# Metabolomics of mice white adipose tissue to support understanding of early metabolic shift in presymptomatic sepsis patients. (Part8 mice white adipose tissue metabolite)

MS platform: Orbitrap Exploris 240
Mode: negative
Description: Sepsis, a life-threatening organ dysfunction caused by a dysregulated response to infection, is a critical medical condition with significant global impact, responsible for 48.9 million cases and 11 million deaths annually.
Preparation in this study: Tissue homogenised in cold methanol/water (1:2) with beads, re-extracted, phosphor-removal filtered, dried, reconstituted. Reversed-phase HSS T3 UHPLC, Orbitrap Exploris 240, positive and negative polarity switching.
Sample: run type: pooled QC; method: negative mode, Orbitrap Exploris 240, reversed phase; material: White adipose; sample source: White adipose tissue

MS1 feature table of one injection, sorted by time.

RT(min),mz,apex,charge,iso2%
5.61,101.934,5.6e4,-,-
5.61,169.907,3.5e4,-,-
5.61,163.897,3.4e4,-,-
5.62,199.899,9.2e4,-,-
5.62,207.976,5.3e4,-,-
5.62,258.146,4.4e4,-,-
5.62,496.790,3.9e4,-,-
5.62,171.879,3.7e4,-,-
5.62,87.925,3.2e4,-,-
5.63,134.988,9.5e4,-,-
5.63,201.124,5.1e4,-,-
5.64,265.851,6.1e4,-,-
5.65,293.114,1.8e5,-,-
5.65,340.836,3.6e4,-,-
5.67,279.135,1.9e5,-,-
5.68,172.830,8.8e4,-,-
5.68,396.127,6.1e4,-,-
5.69,187.109,6.5e4,-,-
5.71,257.819,7.5e4,-,-
5.71,122.894,5.4e4,-,-
5.72,161.850,1.7e5,-,-
5.72,309.857,3.2e4,-,-
5.73,244.130,2.0e5,-,-
5.73,153.913,6.7e4,-,-
5.73,185.884,5.0e4,-,-
5.75,656.715,7.8e4,-,-
5.75,246.965,3.7e4,-,-
5.76,511.793,1.1e5,1,-
5.76,494.790,7.8e4,-,-
5.76,453.787,6.2e4,-,-
5.76,327.831,3.5e4,-,-
5.77,498.785,4.1e4,-,-
5.77,275.918,3.5e4,-,-
5.78,465.787,8.8e4,-,-
5.78,98.907,4.6e4,-,-
5.79,344.965,1.9e5,-,-
5.79,88.040,1.4e5,-,-
5.79,307.999,1.3e5,-,-
5.79,304.996,7.6e4,-,-
5.79,288.067,7.2e4,-,-
5.79,329.998,6.5e4,-,-
5.79,259.130,6.0e4,-,-
5.79,210.885,5.9e4,-,-
5.79,380.942,5.2e4,-,-
5.79,385.008,4.8e4,-,-
5.79,378.945,4.6e4,-,-
5.79,365.974,4.3e4,-,-
5.79,298.835,4.0e4,-,-
5.80,235.109,1.5e5,-,-
5.80,408.789,3.5e4,-,-
5.81,204.124,9.6e4,-,-
5.81,247.112,7.3e4,-,-
5.81,382.101,5.3e4,-,-
5.83,293.012,4.7e4,-,-
5.84,187.109,1.9e5,-,-
5.84,221.842,1.8e5,-,-
5.84,133.907,1.0e5,-,-
5.84,267.848,4.6e4,-,-
5.85,221.093,1.1e5,-,-
5.85,197.808,9.6e4,-,-
5.85,91.912,8.8e4,-,-
5.85,255.822,7.6e4,-,-
5.85,230.843,5.8e4,-,-
5.85,159.897,4.5e4,-,-
5.86,346.047,1.1e5,-,-
5.86,336.018,8.4e4,-,-
5.87,133.907,9.3e4,-,-
5.89,233.096,7.0e4,-,-
5.89,275.880,6.3e4,-,-
5.89,136.903,4.2e4,-,-
5.90,308.864,6.5e4,-,-
5.91,237.931,3.3e4,-,-
5.93,330.955,1.1e5,-,-
5.94,219.863,1.5e5,-,-
5.94,123.902,1.4e5,-,-
5.94,238.875,1.4e5,-,-
5.94,129.867,1.4e5,-,-
5.94,119.908,1.2e5,-,-
5.94,187.873,1.1e5,-,-
5.94,223.902,9.0e4,-,-
5.94,123.878,8.6e4,-,-
5.94,279.906,8.5e4,-,-
5.94,252.916,8.1e4,-,-
5.94,228.846,7.7e4,-,-
5.94,289.934,7.6e4,-,-
5.94,283.856,5.9e4,-,-
5.94,199.805,5.7e4,-,-
5.94,285.853,5.3e4,-,-
5.94,143.884,4.8e4,-,-
5.94,311.107,4.1e4,-,-
5.94,163.897,4.0e4,-,-
5.94,150.876,4.0e4,-,-
5.94,265.890,3.8e4,-,-
5.94,145.881,3.6e4,-,-
5.94,134.895,3.6e4,-,-
5.94,98.939,3.5e4,-,-
5.94,157.863,3.5e4,-,-
5.96,229.156,1.8e5,-,-
5.96,201.889,1.5e5,-,-
5.96,148.879,1.1e5,-,-
5.96,213.873,8.9e4,-,-
5.96,93.035,6.2e4,-,-
5.96,391.210,6.0e4,-,-
5.96,165.844,5.8e4,-,-
5.96,185.875,4.8e4,-,-
5.96,240.872,4.5e4,-,-
5.98,223.840,3.4e4,-,-
6.01,245.114,1.8e5,-,-
6.01,285.909,4.8e4,-,-
6.01,212.882,4.5e4,-,-
6.02,227.104,1.9e5,-,-
6.03,227.140,3.3e4,-,-
6.05,242.852,4.6e4,-,-
6.05,265.877,3.8e4,-,-
6.06,233.097,1.8e5,-,-
6.06,293.151,1.4e5,-,-
6.07,257.913,7.8e4,-,-
6.07,129.056,7.4e4,-,-
6.08,195.913,3.5e4,-,-
6.09,278.115,1.8e5,-,-
6.09,141.868,5.6e4,-,-
6.10,171.012,1.2e5,-,-
6.10,330.204,8.1e4,-,-
6.11,292.130,6.4e4,-,-
6.11,374.078,5.7e4,-,-
6.11,357.251,5.7e4,-,-
6.11,364.049,5.4e4,-,-
6.11,354.020,4.0e4,-,-
6.12,231.871,1.2e5,-,-
6.12,288.157,8.8e4,-,-
6.12,346.162,6.8e4,-,-
6.12,346.047,3.3e4,-,-
6.12,146.935,3.3e4,-,-
6.14,261.128,1.3e5,-,-
6.15,875.421,1.5e5,2,-
6.15,92.920,8.7e4,-,-
6.15,315.117,5.3e4,-,-
6.16,203.082,1.7e5,-,-
6.16,348.005,1.4e5,-,-
6.16,349.013,1.3e5,-,-
6.16,197.890,1.2e5,-,-
6.16,153.900,1.2e5,-,-
6.16,293.151,9.9e4,-,-
6.16,102.934,6.2e4,-,-
6.16,337.976,4.9e4,-,-
6.17,817.396,1.0e5,2,-
6.17,168.836,9.3e4,-,-
6.17,366.214,4.5e4,-,-
6.18,859.407,1.5e5,2,-
6.19,190.054,1.6e5,-,-
6.19,117.056,1.4e5,-,-
6.19,380.031,9.7e4,-,-
6.19,370.002,6.7e4,-,-
6.19,364.036,5.9e4,-,-
6.19,243.033,3.5e4,-,-
6.21,170.833,1.4e5,-,-
6.21,129.056,1.3e5,-,-
6.21,238.858,1.2e5,-,-
6.21,405.251,9.8e4,-,-
6.21,145.051,6.9e4,-,-
6.21,319.984,4.7e4,-,-
6.21,330.167,4.6e4,-,-
6.21,143.865,3.6e4,-,-
6.23,189.858,1.2e5,-,-
6.23,392.183,1.2e5,-,-
6.23,210.867,4.6e4,-,-
6.23,214.880,3.9e4,-,-
6.24,187.861,1.9e5,-,-
6.25,185.845,1.5e5,-,-
6.25,240.855,8.0e4,-,-
6.25,261.128,7.4e4,-,-
6.25,136.872,4.4e4,-,-
6.25,191.843,3.2e4,-,-
6.25,193.839,3.2e4,-,-
6.26,154.974,3.9e4,-,-
6.27,213.915,1.6e5,-,-
6.27,203.886,1.0e5,-,-
6.27,157.899,8.7e4,-,-
6.27,169.925,8.1e4,-,-
6.27,759.890,4.6e4,-,-
6.27,214.867,4.3e4,-,-
6.28,279.099,1.2e5,-,-
6.28,248.904,1.0e5,-,-
6.29,372.214,9.7e4,-,-
6.29,314.891,7.6e4,-,-
6.29,295.880,6.7e4,-,-
6.29,294.881,5.1e4,-,-
6.29,401.204,4.0e4,-,-
6.29,351.896,3.8e4,-,-
6.30,282.989,2.0e5,-,-
6.30,387.959,1.2e5,-,-
6.30,324.920,1.1e5,-,-
6.30,379.930,9.3e4,-,-
6.30,309.947,7.4e4,-,-
6.30,369.901,6.3e4,-,-
6.30,292.885,5.6e4,-,-
6.30,267.953,3.9e4,-,-
6.33,354.021,1.5e5,-,-
6.33,366.046,1.1e5,-,-
6.33,356.017,1.1e5,-,-
6.33,511.235,1.0e5,-,-
6.33,293.151,8.4e4,-,-
6.33,329.081,6.0e4,-,-
6.33,576.760,4.6e4,-,-
6.33,155.897,4.3e4,-,-
6.33,297.143,3.4e4,-,-
6.33,100.953,3.4e4,-,-
6.33,158.082,3.2e4,-,-
6.34,174.865,4.1e4,-,-
6.35,165.019,1.6e5,-,-
6.35,121.029,6.8e4,-,-
6.36,724.879,3.8e4,-,-
6.37,263.140,9.9e4,-,-
6.37,204.897,5.5e4,-,-
6.37,199.887,4.8e4,-,-
6.37,130.875,4.0e4,-,-
6.38,146.961,8.1e4,-,-
6.38,327.135,5.3e4,-,-
6.39,949.457,4.6e4,-,-
6.42,376.040,2.1e5,-,-
6.42,368.007,1.3e5,-,-
6.42,336.106,8.8e4,-,-
6.42,401.988,8.1e4,-,-
6.43,235.858,6.0e4,-,-
6.44,178.051,1.6e5,-,-
6.45,862.456,2.0e5,2,-
6.45,438.073,7.7e4,-,-
6.45,331.037,3.6e4,-,-
6.45,214.926,3.6e4,-,-
6.45,314.209,3.5e4,-,-
6.46,213.964,1.2e5,-,-
6.46,232.119,9.2e4,-,-
6.46,367.013,9.1e4,-,-
6.46,377.042,5.6e4,-,-
6.47,246.992,5.7e4,-,-
6.47,250.884,5.0e4,-,-
6.48,243.171,2.0e5,-,-
6.48,248.887,1.4e5,-,-
6.48,233.861,8.6e4,-,-
6.48,269.975,8.3e4,-,-
6.48,388.094,5.1e4,-,-
6.48,562.300,4.8e4,-,-
6.48,357.214,4.4e4,-,-
6.48,280.004,3.4e4,-,-
6.50,456.294,1.1e5,-,-
6.50,134.875,3.8e4,-,-
6.51,406.050,8.8e4,-,-
6.51,396.021,5.8e4,-,-
6.51,245.887,5.8e4,-,-
6.52,388.005,1.4e5,-,-
6.52,390.002,1.1e5,-,-
6.52,271.166,6.6e4,-,-
6.52,257.049,5.0e4,-,-
6.53,385.246,6.7e4,1,-
6.53,363.065,6.0e4,-,-
6.53,499.239,3.7e4,-,-
6.54,785.899,9.0e4,2,-
6.54,295.112,7.1e4,-,-
6.54,137.024,6.2e4,-,-
6.54,327.953,5.9e4,-,-
6.54,406.199,5.0e4,-,-
6.54,599.776,4.1e4,-,-
6.55,343.199,6.7e4,-,-
6.56,891.774,4.4e4,-,-
6.57,302.151,1.9e5,-,-
6.57,330.203,1.2e5,-,-
6.58,327.135,2.0e5,-,-
6.60,378.065,1.8e5,1,-
6.60,368.036,9.3e4,-,-
6.60,370.033,5.7e4,-,-
6.60,767.251,4.0e4,-,-
6.61,300.193,1.0e5,-,-
6.61,371.266,8.1e4,-,-
6.61,391.199,5.6e4,-,-
6.61,286.177,5.3e4,-,-
6.61,303.926,4.2e4,-,-
6.62,399.273,1.5e5,-,-
6.62,644.306,4.8e4,-,-
6.64,243.890,1.4e5,-,-
6.64,192.067,8.1e4,-,-
6.64,357.214,5.7e4,-,-
6.65,316.188,8.9e4,-,-
6.65,371.230,7.1e4,-,-
6.65,159.066,6.5e4,-,-
6.65,485.223,3.4e4,-,-
6.66,873.938,1.5e5,2,-
6.66,326.209,4.9e4,-,-
6.66,178.880,4.5e4,-,-
6.68,344.183,7.6e4,-,-
6.69,388.094,1.4e5,-,-
6.69,378.065,1.1e5,-,-
6.69,408.178,4.0e4,-,-
6.70,341.935,1.7e5,1,-
6.70,295.112,1.1e5,-,-
6.70,225.008,8.9e4,-,-
6.70,358.198,8.7e4,-,-
6.70,151.884,5.5e4,-,-
6.70,357.011,4.3e4,-,-
6.71,330.204,1.2e5,-,-
6.71,791.906,6.6e4,2,-
6.71,334.123,3.9e4,-,-
6.72,193.877,1.5e5,-,-
6.72,273.146,3.6e4,-,-
6.73,331.906,1.4e5,-,-
6.73,149.887,1.4e5,-,-
6.73,333.903,6.4e4,-,-
6.73,405.251,4.9e4,-,-
6.73,392.183,4.2e4,-,-
6.73,290.009,3.5e4,-,-
6.74,121.029,1.3e5,-,-
6.74,350.172,1.0e5,-,-
6.74,646.848,5.8e4,2,-
6.74,364.188,4.0e4,-,-
6.74,94.917,3.3e4,-,-
6.75,452.238,1.1e5,-,-
6.75,401.241,1.0e5,-,-
6.75,374.222,7.6e4,-,-
6.75,334.178,4.5e4,-,-
6.75,384.250,3.9e4,-,-
6.76,412.049,1.2e5,-,-
6.76,207.012,6.4e4,-,-
6.77,422.078,1.7e5,-,-
6.77,387.940,5.9e4,-,-
6.77,377.912,3.5e4,-,-
6.79,321.095,7.6e4,-,-
6.79,168.989,5.7e4,-,-
6.79,159.066,5.1e4,-,-
6.79,115.076,4.1e4,-,-
6.80,513.255,1.8e5,1,-
6.80,762.396,8.0e4,2,-
6.80,435.238,7.5e4,-,-
6.80,929.133,7.3e4,3,-
6.80,462.257,6.7e4,-,-
6.80,399.261,4.3e4,-,-
6.81,442.217,1.5e5,-,-
6.81,152.978,5.0e4,-,-
6.82,316.167,6.7e4,-,-
6.82,392.219,4.2e4,-,-
6.83,253.919,1.3e5,-,-
6.83,270.971,5.6e4,-,-
6.83,271.065,5.2e4,-,-
6.84,314.209,1.5e5,-,-
6.84,331.036,7.8e4,-,-
6.84,428.202,7.1e4,-,-
6.84,377.041,6.8e4,-,-
6.84,402.021,6.6e4,-,-
6.84,367.013,6.3e4,-,-
6.84,414.046,4.5e4,-,-
6.84,345.143,3.4e4,-,-
6.84,377.081,3.3e4,-,-
6.85,412.050,1.5e5,-,-
6.85,300.193,6.9e4,-,-
6.85,230.140,6.7e4,-,-
6.85,499.239,5.3e4,-,-
6.86,301.914,2.1e5,-,-
6.86,357.948,1.9e5,-,-
6.86,311.943,1.7e5,-,-
6.86,347.919,1.6e5,-,-
6.86,329.953,1.3e5,-,-
6.86,328.995,9.1e4,-,-
6.86,303.912,9.1e4,-,-
6.86,236.979,8.5e4,-,-
6.86,291.885,6.2e4,-,-
6.86,337.890,5.8e4,-,-
6.86,340.224,4.9e4,-,-
6.86,302.914,3.7e4,-,-
6.89,179.035,4.0e4,-,-
6.90,357.214,9.2e4,-,-
6.90,371.230,4.3e4,-,-
6.90,279.112,3.8e4,-,-
6.90,136.984,3.2e4,-,-
6.91,131.071,1.2e5,-,-
6.91,243.135,1.0e5,-,-
6.91,330.203,8.7e4,-,-
6.91,346.181,5.8e4,-,-
6.92,311.140,1.8e5,-,-
6.92,516.287,7.9e4,-,-
6.92,271.929,6.7e4,-,-
6.92,454.267,6.2e4,-,-
6.92,226.892,3.4e4,-,-
6.93,462.186,1.2e5,-,-
6.93,316.167,1.1e5,-,-
6.93,224.895,9.4e4,-,-
6.93,360.196,6.8e4,-,-
6.93,133.907,5.6e4,-,-
6.93,372.214,4.7e4,-,-
6.94,274.166,8.6e4,-,-
6.94,547.239,3.4e4,-,-
6.94,121.905,3.3e4,-,-
6.95,384.175,1.9e5,-,-
6.95,333.178,1.0e5,-,-
6.95,433.246,5.1e4,-,-
6.95,219.951,4.0e4,-,-
6.96,514.325,8.0e4,-,-
6.96,565.323,5.6e4,-,-
6.96,487.306,5.4e4,-,-
6.96,378.203,4.7e4,-,-
6.96,306.159,3.9e4,-,-
6.96,289.895,3.7e4,-,-
6.97,527.270,9.3e4,-,-
